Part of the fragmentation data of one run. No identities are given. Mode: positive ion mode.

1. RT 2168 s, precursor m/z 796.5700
(184.0471,1000),(185.0210,222),(186.0073,74),(235.9897,10),(361.3516,18),(392.3680,30),(405.3516,27),(436.3182,39),(458.2984,11),(459.2964,24),(460.3710,13),(509.4832,13),(523.5964,28),(583.5895,12),(594.6208,11),(611.6330,26),(628.6173,17),(655.6288,107),(672.6592,14),(681.6016,12),(737.4894,29),(778.6403,83),(779.7271,27)

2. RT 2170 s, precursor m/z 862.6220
(104.9616,42),(120.9660,147),(166.1646,39),(179.7982,44),(182.1897,113),(184.0727,1000),(207.9975,496),(211.9821,47),(217.1019,41),(236.0285,310),(264.2693,78),(279.1371,42),(283.0187,54),(293.2574,40),(408.4285,50),(412.0464,44),(420.8726,47),(420.9992,41),(446.1293,43),(463.2216,76),(479.3635,42),(502.9566,45),(677.5458,104),(683.6240,52),(762.5134,40),(775.5215,138),(777.3263,43),(800.3210,42)

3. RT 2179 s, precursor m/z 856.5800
(184.0122,1000),(184.8573,36),(283.0968,10),(526.4042,12),(546.3810,18),(552.5020,10),(570.4094,12),(656.6752,16),(657.7190,135),(671.6251,45),(672.5878,39),(673.6392,24),(769.5862,114),(770.5927,23),(776.3591,30),(795.5714,18),(796.5698,156),(797.6116,94),(798.6746,14),(821.5288,21),(837.6888,19),(838.6282,64),(839.5690,17)

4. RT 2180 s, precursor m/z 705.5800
(184.0237,1000),(185.0069,260),(185.9962,82),(649.4274,25),(687.5648,135)

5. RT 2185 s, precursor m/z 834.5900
(183.9814,1000),(184.9874,250),(186.0152,69),(207.9229,41),(508.4282,30),(547.3889,18),(549.4079,17),(563.4620,65),(627.5101,46),(646.6263,15),(647.5204,80),(649.5282,435),(650.6140,45),(675.4901,39),(676.5105,51),(678.6198,20),(688.5294,14),(689.5501,62),(692.5190,21),(703.5381,14),(736.6238,22),(747.5102,539),(748.5496,104),(774.6178,30),(775.5386,57),(788.7535,43),(816.6262,90),(817.6204,32)

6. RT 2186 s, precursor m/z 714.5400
(184.0170,1000),(476.3929,25),(502.3373,24),(531.5326,11),(573.5051,968),(654.5285,15),(655.5027,167),(696.4648,19),(697.4850,14)

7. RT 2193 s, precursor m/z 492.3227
(184.0065,13),(205.0706,45),(210.1617,25),(211.2275,12),(254.2322,15),(270.2948,87),(380.1803,15),(419.3106,23),(432.3364,11),(435.2872,79),(436.2351,286),(437.1897,73),(446.2952,16),(456.4752,17),(474.3159,227),(475.3044,1000),(483.2220,28),(484.1375,24)

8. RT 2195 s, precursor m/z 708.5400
(124.9996,21),(184.0730,1000),(185.0767,260),(186.0774,118)

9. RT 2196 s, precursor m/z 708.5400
(184.0268,1000),(185.0179,338),(186.0177,148),(350.2127,216),(359.2288,75),(596.3638,10),(651.4242,13),(652.4159,114),(690.5084,53)

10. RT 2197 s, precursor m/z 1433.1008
(685.5522,23),(703.6090,595),(717.6785,35),(730.5505,833),(731.5090,20),(744.5433,71),(833.7435,13),(854.6808,12),(886.6493,18),(913.6309,1000),(914.6062,31),(1374.1525,16)

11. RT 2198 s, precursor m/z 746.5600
(184.0106,1000),(185.0030,229),(185.9688,87),(264.2011,15),(339.2758,12),(359.2134,71),(360.2472,11),(361.2825,13),(362.2031,563),(362.9498,13),(385.2404,218),(386.2144,55),(388.2236,253),(390.3291,19),(508.2772,12),(605.5054,99),(622.6271,16),(687.5399,17),(728.5466,161),(729.6865,21)

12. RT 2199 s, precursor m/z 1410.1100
(685.6121,29),(686.6780,24),(703.6215,598),(704.6007,642),(705.5863,57),(706.5626,725),(707.5536,708),(708.4072,17),(717.5843,21),(718.6423,43),(720.5790,88),(721.5704,78),(809.5465,11),(810.7051,11),(830.5355,13),(831.6069,12),(886.7611,15),(887.6829,34),(889.6080,865),(890.6216,1000),(891.2579,43),(1351.1240,31),(1392.1885,12)

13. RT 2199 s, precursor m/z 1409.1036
(685.6198,20),(703.5975,654),(704.5922,100),(705.6433,99),(706.5663,791),(717.5987,33),(720.5652,79),(809.7433,17),(830.5890,15),(886.6598,31),(887.6854,52),(888.7020,87),(889.6155,1000),(890.4771,18),(1350.1334,18)

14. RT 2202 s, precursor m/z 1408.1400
(367.1219,14),(685.6866,21),(686.6465,52),(687.6478,30),(702.6716,12),(703.5829,605),(704.6093,1000),(705.5982,650),(706.5698,16),(717.7051,18),(718.6901,59),(719.6925,21),(790.7850,10),(808.7936,14),(886.6703,245),(887.6565,675),(888.6943,587),(889.5007,12),(1349.2368,30)

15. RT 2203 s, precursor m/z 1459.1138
(685.6089,17),(703.5861,526),(704.6166,10),(717.7064,35),(756.5846,833),(757.5491,18),(770.6475,79),(859.7727,13),(880.6342,13),(886.7269,14),(939.6494,1000),(940.9092,15),(1400.0735,18)

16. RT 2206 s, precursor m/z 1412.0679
(703.6782,24),(704.6688,47),(705.8443,70),(706.5931,1000),(707.5505,80),(708.5499,79),(709.5741,24),(720.5861,143),(721.5619,15),(722.5894,14),(791.7836,12),(889.7112,64),(890.6565,64),(891.6248,104),(892.6818,51),(1353.0938,31)

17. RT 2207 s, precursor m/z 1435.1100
(685.5027,20),(703.5541,541),(704.6190,77),(705.5870,42),(717.5701,36),(728.6721,11),(729.7025,10),(730.5458,54),(731.5690,117),(732.5332,745),(746.5709,76),(817.5792,11),(835.7323,18),(886.5889,15),(913.5579,42),(914.6648,133),(915.6062,1000),(916.4926,17),(1376.1206,19)

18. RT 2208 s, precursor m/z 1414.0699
(705.6680,12),(706.5557,560),(707.5437,1000),(708.5587,600),(709.5790,24),(720.5645,75),(721.6014,130),(722.5402,93),(792.7709,21),(889.6477,17),(890.6565,67),(891.6095,58),(892.6791,18),(893.6567,30),(1354.9467,57)

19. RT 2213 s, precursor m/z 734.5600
(184.0304,1000),(185.0302,245),(185.9950,107),(359.2159,31),(376.2304,106),(716.5843,32)

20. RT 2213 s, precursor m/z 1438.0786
(703.5684,26),(704.5961,46),(705.6375,61),(706.5460,891),(707.6625,36),(708.6783,12),(720.0493,17),(720.6625,112),(730.5501,19),(731.5549,44),(732.5682,1000),(733.5826,66),(734.5631,105),(735.6085,47),(746.5591,140),(748.6095,12),(791.6818,11),(817.7555,20),(889.5916,51),(915.6310,62),(916.6396,51),(917.6942,103),(918.6428,73),(1379.1057,46)

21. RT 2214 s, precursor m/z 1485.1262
(678.6113,15),(685.6720,20),(703.6102,491),(704.7035,49),(705.5630,37),(706.6090,14),(707.6057,13),(717.6072,32),(779.6573,31),(780.5646,56),(781.7600,106),(782.6178,758),(796.7151,56),(885.7424,17),(886.8044,16),(906.6434,12),(963.6490,32),(964.7561,99),(965.6902,1000),(966.5295,14)

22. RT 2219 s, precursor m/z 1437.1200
(687.7855,21),(703.6075,411),(704.6166,657),(705.6510,330),(706.6119,110),(707.6737,134),(717.5932,18),(718.7214,26),(719.9077,14),(720.6605,17),(730.6342,147),(731.6596,124),(732.6337,433),(733.6057,785),(734.6067,557),(735.6910,16),(745.7119,13),(746.6566,44),(747.6898,98),(748.6091,66),(790.6361,16),(835.8788,14),(836.7975,12),(915.6909,396),(916.6646,1000),(917.6749,789),(918.8844,12),(1378.2277,55)

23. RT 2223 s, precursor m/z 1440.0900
(704.6481,12),(705.6110,15),(706.5928,660),(707.5839,1000),(708.5919,490),(720.6041,96),(721.5983,162),(722.5629,93),(732.5983,598),(733.6042,997),(734.5983,711),(735.6409,30),(736.6384,17),(746.6141,86),(747.6144,126),(748.6339,91),(792.7592,15),(818.7626,14),(819.7245,17),(857.7166,23),(889.7550,27),(890.6792,50),(891.7402,41),(915.7507,18),(916.6803,73),(917.7009,48),(918.7186,20),(1381.0896,110)

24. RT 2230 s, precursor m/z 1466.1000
(706.5732,55),(707.6195,20),(708.6686,15),(732.5774,551),(733.5705,1000),(734.5789,646),(735.5071,10),(746.6093,81),(747.5813,148),(748.6234,99),(758.5958,17),(759.6422,26),(760.6286,71),(774.5696,10),(818.6414,16),(819.7581,14),(857.7136,10),(915.6584,25),(916.6146,51),(917.6976,52),(945.8063,11),(1407.1451,63)

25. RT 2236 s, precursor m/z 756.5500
(184.0162,1000),(184.8447,25),(496.4230,13),(572.5348,27),(573.5571,30),(615.5823,13),(695.5185,11),(696.5084,136),(697.5019,228)

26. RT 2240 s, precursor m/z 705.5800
(184.0206,1000),(185.0065,346),(186.0676,124),(687.6166,137)

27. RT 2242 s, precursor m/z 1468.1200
(703.5734,189),(704.5872,250),(706.5734,18),(707.5653,23),(708.6512,29),(732.5646,237),(733.5768,815),(734.5694,1000),(735.5819,733),(736.5789,246),(746.5995,35),(747.5664,94),(748.5743,116),(749.5458,88),(750.5817,32),(759.7189,18),(760.5999,42),(761.6661,54),(762.5773,34),(764.6447,316),(765.5752,294),(778.6696,39),(779.6720,35),(917.6646,50),(918.7548,40),(947.6615,252),(948.6475,362),(1409.1742,82)

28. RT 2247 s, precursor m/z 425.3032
(149.0443,12),(151.0647,10),(165.0504,27),(175.1200,86),(203.1107,353),(204.0900,41),(205.1148,22),(221.1249,22),(233.1634,60),(243.0718,29),(247.1358,21),(255.1088,10),(257.0992,278),(273.2042,14),(311.1797,17),(313.1539,203),(367.2730,18),(368.2716,39),(369.2500,1000),(397.2885,32),(407.3119,43)

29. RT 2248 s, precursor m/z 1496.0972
(706.5532,34),(732.5682,833),(733.2375,28),(746.5924,124),(764.5612,1000),(765.3686,30),(778.5823,132),(790.6815,45),(817.6686,11),(849.7335,11),(915.7113,65),(947.6953,43),(1437.0957,54)

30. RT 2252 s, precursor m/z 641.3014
(249.2159,33),(267.2025,692),(339.9608,234),(363.0916,14),(364.2147,11),(419.2998,12),(420.2815,25),(421.2793,15),(475.3739,10),(476.3146,24),(527.2741,11),(528.2804,41),(529.2151,13),(583.3024,60),(584.3041,438),(585.3436,236),(622.4963,21),(624.1840,1000)

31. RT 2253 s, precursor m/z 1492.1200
(505.5092,11),(732.5840,685),(733.6000,918),(734.6856,520),(736.7880,11),(746.6896,117),(747.6039,148),(748.6488,65),(758.6381,624),(759.6429,1000),(760.6162,767),(761.4037,23),(772.6036,93),(773.6437,169),(774.6606,123),(817.7799,20),(819.7518,10),(844.7200,20),(845.9142,10),(857.5822,12),(916.8433,36),(917.7443,34),(942.6522,54),(943.7911,55),(1433.1884,138)

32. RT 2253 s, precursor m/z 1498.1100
(524.3565,30),(703.7209,24),(706.6586,56),(707.6597,31),(708.5549,24),(732.5797,755),(733.5920,825),(734.5863,425),(746.6062,130),(747.6842,103),(748.6968,78),(764.6058,498),(765.5905,1000),(766.6080,900),(778.6797,74),(779.6110,125),(780.5681,116),(791.6467,60),(792.6151,53),(794.6953,34),(795.6902,47),(915.5488,27),(916.7174,70),(917.6718,39),(948.7911,25),(949.7700,52),(978.6331,44),(1439.1487,136)

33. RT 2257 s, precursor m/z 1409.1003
(677.5406,13),(678.5934,245),(685.6301,17),(686.6494,22),(692.6011,37),(703.6016,511),(704.6174,591),(705.8895,50),(706.5723,685),(707.5355,714),(708.1835,43),(717.6262,37),(718.7269,40),(720.5197,62),(721.6229,100),(732.6445,209),(733.5112,22),(746.6650,23),(809.6766,16),(810.7759,17),(830.5897,22),(831.6970,17),(887.8898,28),(889.6064,799),(890.6178,1000),(891.3783,20),(915.7125,41),(1351.0979,48)

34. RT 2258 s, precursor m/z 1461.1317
(685.7146,17),(702.8542,12),(703.6447,578),(704.6616,11),(717.6619,28),(728.6064,34),(729.6116,119),(732.6210,129),(733.7440,10),(746.6731,18),(754.6410,27),(755.6182,25),(758.6036,755),(759.5341,16),(772.6238,80),(861.7925,15),(886.7369,16),(915.6742,137),(941.6759,1000),(942.7700,12),(1402.1365,17)

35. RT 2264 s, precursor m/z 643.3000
(267.2350,426),(268.2589,179),(269.2381,160),(309.3083,19),(340.0604,85),(341.1587,32),(342.0304,134),(586.4449,30),(587.5279,28),(624.5856,17),(626.2126,1000),(626.8870,21)

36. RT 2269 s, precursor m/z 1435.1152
(685.6868,19),(702.6447,12),(703.6222,572),(717.5751,23),(732.5823,772),(733.5853,21),(746.5714,81),(817.7711,15),(835.7489,16),(886.7650,14),(915.6428,1000),(916.8199,12),(1376.0952,11)

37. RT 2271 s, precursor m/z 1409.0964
(676.5784,37),(677.6622,20),(679.5754,10),(703.6460,525),(704.6000,20),(705.9857,56),(706.6133,614),(707.7921,10),(717.5764,33),(720.6956,71),(732.7377,28),(733.6569,18),(809.8154,17),(830.6302,19),(888.2089,18),(889.6490,1000),(890.6027,18),(1350.1112,12)

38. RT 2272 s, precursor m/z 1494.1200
(732.5709,405),(733.5644,829),(734.5923,1000),(735.6357,593),(736.6230,243),(747.6310,106),(748.6799,152),(749.8021,55),(750.6873,31),(758.6059,240),(759.5902,649),(760.6067,990),(761.6055,965),(762.6053,510),(772.6591,36),(773.7025,122),(774.6647,158),(775.6393,109),(776.6992,79),(790.6989,47),(791.7100,49),(917.7916,51),(943.7765,55),(944.7180,36),(973.7466,31),(974.6953,39),(1434.6050,58),(1435.2709,121)

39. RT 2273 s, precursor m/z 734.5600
(184.0072,1000),(184.9855,308),(185.9922,127)

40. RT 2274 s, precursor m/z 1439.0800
(706.5416,861),(707.5616,888),(720.7009,129),(721.5741,110),(732.5674,882),(733.5871,1000),(734.5903,28),(735.6158,12),(746.5626,131),(747.6849,120),(791.5994,11),(792.5538,13),(889.6676,21),(890.7181,46),(915.6874,60),(916.7032,49),(917.7004,11),(918.8063,18),(1380.0846,111)

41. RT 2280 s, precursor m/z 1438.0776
(704.6631,12),(705.9316,54),(706.5704,888),(707.4299,12),(720.5958,134),(732.5900,1000),(733.5823,37),(734.6689,28),(746.6043,135),(791.6829,18),(817.7056,17),(889.6407,45),(915.7113,70),(916.7887,15),(917.7880,35),(918.6733,23),(1379.0370,51)

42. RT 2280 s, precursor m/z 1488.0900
(704.5972,13),(705.5930,19),(706.5681,764),(707.6195,11),(720.6123,129),(730.6240,31),(732.6442,62),(755.6129,19),(756.6155,93),(758.6791,34),(770.6414,18),(782.6115,1000),(783.6469,39),(784.6530,35),(785.7239,21),(796.6006,141),(889.6401,40),(941.7191,21),(942.7740,27),(965.7025,64),(966.7651,24),(967.6730,38),(968.7700,25),(1429.1324,55)

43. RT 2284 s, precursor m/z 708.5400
(124.9998,38),(184.0730,1000),(185.0766,283),(186.0774,125)

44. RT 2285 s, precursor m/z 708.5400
(184.0268,1000),(185.0161,331),(186.0061,153),(652.4116,23),(690.4942,11)

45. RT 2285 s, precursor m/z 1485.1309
(685.5315,13),(703.5911,511),(717.6205,25),(732.5909,30),(733.5984,29),(752.6346,30),(753.6765,33),(782.6174,882),(783.6725,28),(796.6611,83),(885.8247,23),(886.6846,18),(906.6489,17),(965.6719,1000),(966.6980,22),(1426.1676,25)

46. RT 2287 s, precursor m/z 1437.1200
(678.5389,137),(679.8125,190),(694.2466,30),(703.7067,465),(704.6320,822),(705.5711,697),(706.3597,46),(718.7181,121),(719.6907,41),(730.7290,48),(732.6421,730),(733.6859,906),(734.6915,620),(746.8718,64),(747.7159,131),(748.7881,86),(758.4427,50),(759.6799,40),(760.5357,41),(772.6063,29),(802.5031,27),(857.5378,29),(858.6724,27),(915.7227,606),(916.7494,1000),(917.7170,824),(918.4233,44),(1378.1538,91)

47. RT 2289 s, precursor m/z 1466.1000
(706.6527,20),(707.5854,29),(708.6201,19),(732.5874,543),(733.5977,1000),(734.5857,587),(746.6260,78),(747.6151,128),(748.6470,80),(758.6872,24),(759.5839,41),(760.5800,34),(818.7510,20),(915.7618,29),(916.6598,47),(917.6848,32),(1407.0603,73)

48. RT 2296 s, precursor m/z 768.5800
(184.0150,1000),(185.0104,237),(186.0072,80),(483.3685,12),(625.5395,25),(626.6292,14),(627.5718,183),(709.4865,17),(750.5917,14)

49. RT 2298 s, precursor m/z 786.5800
(184.0125,1000),(185.0127,369),(186.0080,316),(187.0107,66),(187.9293,15),(283.2357,26),(284.2415,21),(498.3768,10),(601.5807,26),(645.5150,439),(663.6415,37),(727.4786,126),(743.4818,460),(744.4384,12),(768.6332,14)

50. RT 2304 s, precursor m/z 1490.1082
(706.5615,18),(707.6030,29),(732.5594,974),(733.4949,18),(746.5975,133),(758.5626,1000),(759.2485,37),(772.5972,141),(782.5776,18),(783.5939,37),(784.6537,26),(817.7767,13),(843.7297,15),(915.6791,51),(941.7272,54),(1431.1912,59)

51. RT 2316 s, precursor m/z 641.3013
(249.2538,34),(267.2475,656),(340.0162,208),(584.4662,27),(585.5231,20),(622.6322,22),(624.2620,1000)

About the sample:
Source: Homo sapiens
Instrument: LTQ Orbitrap Velos
Study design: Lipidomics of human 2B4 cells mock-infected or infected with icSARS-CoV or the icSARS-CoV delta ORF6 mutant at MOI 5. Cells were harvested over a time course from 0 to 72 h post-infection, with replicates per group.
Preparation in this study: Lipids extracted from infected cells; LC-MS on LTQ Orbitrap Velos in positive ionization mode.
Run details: treatment: icSARS-CoV infection; material: cells; strain: 2B4; method: lipidomics, positive ionization, LTQ Orbitrap Velos; time: 12 h post-infection; dose: MOI 5
Project: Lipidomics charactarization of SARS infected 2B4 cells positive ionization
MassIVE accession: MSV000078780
